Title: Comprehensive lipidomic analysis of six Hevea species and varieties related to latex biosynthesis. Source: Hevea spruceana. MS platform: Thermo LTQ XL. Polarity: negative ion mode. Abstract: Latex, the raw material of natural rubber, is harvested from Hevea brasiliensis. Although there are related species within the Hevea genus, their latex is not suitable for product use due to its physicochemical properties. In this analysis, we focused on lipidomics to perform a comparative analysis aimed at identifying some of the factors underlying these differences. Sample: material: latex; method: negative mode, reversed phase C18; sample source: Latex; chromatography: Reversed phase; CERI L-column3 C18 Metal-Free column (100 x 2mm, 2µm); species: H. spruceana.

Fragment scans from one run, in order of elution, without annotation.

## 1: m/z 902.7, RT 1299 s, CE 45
808.3:94
714.0:85
603.1:84
539.6:90
396.5:92
275.5:87
205.6:92
152.5:87
139.9:99
103.6:100

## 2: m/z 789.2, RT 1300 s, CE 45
789.2:100
739.5:13
582.2:13
489.3:13
433.4:13
420.3:13
342.4:14
233.4:16
200.4:13
113.3:13

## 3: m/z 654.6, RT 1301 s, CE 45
654.6:100
606.7:25
517.1:30
448.5:29
311.8:28
274.0:25
196.4:34
148.4:27
131.5:28
113.2:25

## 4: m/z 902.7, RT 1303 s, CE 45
575.7:91
385.4:87
297.3:87
241.9:100
222.7:82
219.6:83
208.6:89
201.7:84
162.8:96
142.3:96

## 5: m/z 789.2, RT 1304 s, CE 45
789.2:100
675.8:12
502.3:13
452.2:12
385.0:13
180.0:13
173.2:14
169.1:12
100.9:14
100.1:15

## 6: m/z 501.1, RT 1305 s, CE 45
501.1:100
304.8:26
151.9:25
147.4:22

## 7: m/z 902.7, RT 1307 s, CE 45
875.4:88
610.2:100
492.9:89
492.0:83
408.1:89
370.3:82
300.7:79
244.6:84
124.6:78
123.3:82

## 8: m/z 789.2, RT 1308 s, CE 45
789.2:100
591.4:14
484.6:15
445.1:15
325.2:13
288.0:13
274.3:14
230.5:13
224.3:13
151.6:14

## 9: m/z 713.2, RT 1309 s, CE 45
713.2:100
669.2:44
490.7:21
386.7:19
362.6:21
243.9:20
204.3:20
191.3:19
134.7:19
106.4:22

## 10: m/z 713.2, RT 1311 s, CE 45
713.2:100
436.8:21
423.3:23
191.4:21
168.5:22
149.4:23
135.6:24
132.3:21
125.8:22
117.3:21

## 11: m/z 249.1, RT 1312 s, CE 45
249.1:100
192.0:38
167.5:34
159.6:30
136.7:31
136.5:26
123.7:29
102.5:32

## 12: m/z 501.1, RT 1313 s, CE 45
501.1:100
407.6:26
353.9:24
340.0:30
263.5:24
262.6:26
170.8:28
145.3:25
119.1:26
108.8:26

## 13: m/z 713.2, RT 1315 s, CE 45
713.2:100
669.2:34
559.5:20
531.6:19
420.3:21
417.5:18
170.9:18
143.1:19
122.3:19
107.2:18

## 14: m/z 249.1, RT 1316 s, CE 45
213.4:100
166.2:83
165.5:96
158.5:88
148.2:99
105.1:86

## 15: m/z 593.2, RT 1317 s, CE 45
593.2:100
550.8:30
408.2:27
323.6:30
247.9:30
206.8:26
135.2:27
131.5:27
125.7:28
108.6:29

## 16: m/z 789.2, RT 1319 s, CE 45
789.2:100
725.6:17
705.1:15
372.9:17
336.3:15
258.4:15
232.5:16
114.9:15
110.7:16
106.7:17

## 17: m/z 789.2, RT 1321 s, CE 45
789.2:100
552.1:10
412.3:11
273.4:11
237.1:11
203.4:10
171.6:12
169.6:10
138.7:9
121.6:10

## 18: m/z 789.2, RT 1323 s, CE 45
789.2:100
772.4:11
678.5:11
514.1:13
495.9:11
480.6:11
249.2:10
236.2:10
109.8:10
103.0:10

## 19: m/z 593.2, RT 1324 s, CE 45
593.2:100
576.6:30
484.1:29
461.6:28
311.1:28
278.5:31
273.9:28
213.0:35
183.2:31
122.8:29

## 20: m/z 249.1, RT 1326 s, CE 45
223.6:100
214.3:85
185.5:86
172.7:86
161.3:92
156.7:91
145.5:83
121.9:93
115.4:98
105.9:93

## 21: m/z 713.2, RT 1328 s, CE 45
713.2:100
670.2:29
669.2:76
666.0:30
611.1:28
245.1:30
218.3:29
212.8:29
146.2:31
116.6:29

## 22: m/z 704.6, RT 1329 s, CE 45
704.6:100
625.9:53
528.7:55
523.9:57
217.5:51
188.0:54
185.1:53
118.4:53
103.6:53
100.3:53

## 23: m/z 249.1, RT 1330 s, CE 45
249.1:100
242.1:30
220.8:30
197.9:28

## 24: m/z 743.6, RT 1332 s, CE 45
517.2:100
394.9:77
388.2:84
329.3:77
228.5:91
184.3:74
171.3:73
145.7:81
125.5:84
110.7:74

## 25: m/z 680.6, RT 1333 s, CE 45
680.6:100
621.1:9
394.5:9
279.1:10
241.7:10
230.6:9
178.5:9
152.7:10
133.4:9
118.8:9

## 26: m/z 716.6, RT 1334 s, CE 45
716.6:100
680.6:50
669.6:29
620.4:23
386.8:24
302.3:26
265.1:24
192.2:25
140.9:27
124.4:28

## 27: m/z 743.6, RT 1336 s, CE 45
743.6:100
453.5:88
421.2:92
348.9:81
308.3:98
202.3:82
176.2:91
170.0:81
136.1:83
104.1:88

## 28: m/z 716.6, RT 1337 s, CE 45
716.6:100
680.6:62
657.2:49
427.5:50
303.9:43
241.1:44
166.8:44
136.1:44
126.2:48
113.2:43

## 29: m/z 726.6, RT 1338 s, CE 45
680.6:100
536.8:60
462.3:59
341.1:56
310.3:60
227.4:57
215.5:57
196.2:72
123.7:64
104.5:56

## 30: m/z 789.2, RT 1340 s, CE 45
789.2:100
746.9:12
598.4:12
540.0:12
225.9:12
167.5:13
158.6:12
155.1:12
109.7:11
105.8:12

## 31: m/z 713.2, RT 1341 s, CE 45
713.2:100
669.2:43
589.1:25
566.7:28
398.9:26
307.9:32
136.2:29
133.9:26
115.8:27
104.3:28

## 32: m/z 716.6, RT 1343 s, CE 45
716.6:91
560.6:79
515.1:81
338.1:73
326.7:74
150.8:100
148.8:79
135.1:75
109.7:81
104.3:74

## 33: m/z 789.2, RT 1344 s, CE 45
789.2:100
478.1:12
476.2:13
436.8:12
344.1:13
262.7:11
203.8:13
143.6:11
118.6:11
106.4:12

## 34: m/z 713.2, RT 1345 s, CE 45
713.2:100
601.4:19
315.7:18
309.5:17
274.9:20
257.1:17
199.8:19
191.8:19
161.3:18
105.7:18

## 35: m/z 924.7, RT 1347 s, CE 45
768.8:92
729.3:94
645.7:81
510.6:100
478.7:95
354.2:82
327.7:86
260.1:99
126.6:87
107.0:89

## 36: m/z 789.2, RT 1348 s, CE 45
789.2:100
479.3:12
400.9:13
353.1:12
342.1:12
338.8:12
228.4:12
202.0:12
197.6:14
135.7:13

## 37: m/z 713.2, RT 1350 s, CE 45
713.2:100
698.4:25
669.2:54
604.3:26
542.2:25
286.9:20
271.9:25
227.6:21
164.3:22
129.5:25

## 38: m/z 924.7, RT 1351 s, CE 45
882.7:77
792.5:84
693.4:88
672.1:100
437.4:76
236.6:79
232.8:78
210.7:76
192.6:78
138.3:92

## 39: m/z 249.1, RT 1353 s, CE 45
249.1:100
235.0:31
229.1:32
166.5:35
139.0:28
138.2:30
134.9:31
116.9:28
106.8:31
105.5:37

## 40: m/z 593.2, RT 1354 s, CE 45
593.2:100
562.8:30
503.1:31
288.3:31
263.1:30
216.2:30
142.4:34
136.0:27
115.7:29
109.3:28

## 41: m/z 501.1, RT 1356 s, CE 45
501.1:100
497.3:21
497.0:21
457.0:23
435.2:21
374.5:22
268.5:20
200.8:21
164.3:24
112.8:21

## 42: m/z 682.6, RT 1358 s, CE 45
682.6:100
347.5:9
280.0:9
249.0:9
206.3:9
176.7:10
161.4:9
145.9:9
127.7:9
103.0:9

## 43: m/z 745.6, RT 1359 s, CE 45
745.6:100
686.8:72
587.2:60
418.7:63
307.9:56
150.9:69
149.8:57
114.5:68
108.8:56
102.2:62

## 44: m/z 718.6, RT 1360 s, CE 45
718.6:100
693.3:20
682.6:46
530.9:19
361.7:19
351.8:20
331.8:23
312.5:20
204.2:21
123.3:21

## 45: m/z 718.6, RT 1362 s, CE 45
718.6:100
682.6:34
338.2:9
172.1:9
150.0:13
138.2:11
128.7:11
104.3:10
102.2:10
101.2:9

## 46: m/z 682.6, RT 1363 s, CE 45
682.6:100
426.4:5
383.4:8
265.5:4
262.3:5
204.9:4
196.7:4
172.4:4
162.6:4
158.9:4

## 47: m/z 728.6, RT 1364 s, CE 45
682.6:100
538.8:9
471.5:10
419.0:10
232.4:9
186.3:9
154.5:9
124.3:9
119.5:13
106.3:9

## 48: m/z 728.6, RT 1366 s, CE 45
689.7:10
682.6:100
496.3:10
400.3:10
340.5:11
216.2:10
196.5:10
168.5:10
105.2:10
103.4:10

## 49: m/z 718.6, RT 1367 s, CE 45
718.6:100
682.6:35
631.0:13
411.8:17
365.2:14
203.0:13
190.7:13
131.8:14
106.0:12
105.5:12

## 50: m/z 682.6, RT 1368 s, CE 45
682.6:100
524.1:7
226.6:8
207.3:8
193.9:7
191.5:7
159.8:7
128.0:7
109.6:8
103.5:7

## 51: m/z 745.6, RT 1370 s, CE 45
745.6:100
422.4:88
357.3:87
325.2:81
295.4:78
218.9:87
182.4:88
164.9:82
153.2:78
119.0:85

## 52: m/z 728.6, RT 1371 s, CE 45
713.0:41
682.6:100
519.3:41
220.1:42
159.2:44
143.4:41
123.4:41
123.1:50
101.3:40
101.0:41

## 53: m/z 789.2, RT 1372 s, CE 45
789.2:100
735.5:12
617.4:11
582.7:12
351.4:11
208.9:12
196.7:13
193.8:11
146.6:11
128.0:11

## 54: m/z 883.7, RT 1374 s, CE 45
881.2:100
757.8:51
757.1:49
655.9:56
338.7:47
200.5:46
185.6:45
129.6:47
127.3:46
108.4:47

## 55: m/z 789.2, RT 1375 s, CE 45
789.2:100
529.1:16
521.9:16
517.9:16
301.2:21
187.7:15
168.8:18
152.4:19
116.3:16
115.7:16

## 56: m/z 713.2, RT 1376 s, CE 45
713.2:100
704.0:18
669.2:25
441.7:20
350.9:18
308.5:23
252.6:18
247.4:20
170.7:21
140.3:21

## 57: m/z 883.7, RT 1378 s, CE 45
883.7:87
881.2:100
472.5:64
229.3:59
201.5:65
188.1:60
176.1:60
127.2:73
111.0:60
108.8:59

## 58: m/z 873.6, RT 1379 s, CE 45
873.6:100
478.7:64
390.3:89
311.6:63
234.5:68
204.7:65
127.6:60
118.1:74
110.1:88
104.0:64

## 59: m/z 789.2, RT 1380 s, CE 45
789.2:100
716.0:13
668.4:13
535.9:14
331.8:12
330.0:12
315.5:14
252.3:12
245.2:13
238.4:12

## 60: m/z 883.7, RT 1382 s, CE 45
883.7:100
881.2:90
752.5:49
410.6:47
386.3:47
334.6:44
316.0:43
293.1:44
105.9:46
102.6:44
